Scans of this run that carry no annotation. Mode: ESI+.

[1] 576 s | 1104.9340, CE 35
**top** 855.557 989.829 990.758 1028.627 1066.790

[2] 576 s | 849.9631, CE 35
**top** 670.723 734.893 805.143
**high** 612.707 719.786 732.586 733.658 736.511 794.807 832.099

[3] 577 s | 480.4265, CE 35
**top** 350.976 367.012 407.026 434.148 435.054 452.936
**high** 366.032 439.368
**mid** 365.120 423.386

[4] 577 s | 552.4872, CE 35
**top** 506.891
**high** 524.926
**mid** 438.175 439.026 505.914 542.229
**low** 198.771 455.827 496.600 508.661

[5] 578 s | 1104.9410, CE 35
**top** 1047.766

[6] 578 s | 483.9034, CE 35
**top** 353.998 368.924 369.989 371.055
**high** 387.841
**mid** 355.060 371.857 372.941 386.876 388.948

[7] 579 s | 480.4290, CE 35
**top** 366.969 406.978 434.026 452.298
**high** 350.935 384.769 411.206 435.033
**mid** 349.068 425.406

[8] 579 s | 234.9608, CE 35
**top** 188.957 217.074
**mid** 147.190 179.116 188.075 189.804 190.957 198.127 207.031 213.905

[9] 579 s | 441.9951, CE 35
**top** 328.868 382.903 396.015
**mid** 214.908 328.110 346.264 400.168 400.827 423.950
**low** 345.225

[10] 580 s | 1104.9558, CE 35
**top** 785.608 1063.348
**high** 773.694

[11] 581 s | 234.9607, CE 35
**top** 217.028
**high** 189.069
**mid** 163.059 179.130 188.223 190.846 198.220 206.230 206.931 214.140

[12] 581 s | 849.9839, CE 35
**top** 735.860
**high** 467.054 657.570 719.322 719.940 734.640 753.611 826.907
**mid** 464.797 687.085

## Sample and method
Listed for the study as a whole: Petroselinum crispum, blank sample
MS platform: LTQ-FT (Thermo Fisher Scientific)
This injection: treatment: greenhouse grown; cultivar: Paramount; tissue: shoot; organism: Petroselinum crispum
Data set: LC-MS analysis of parsley
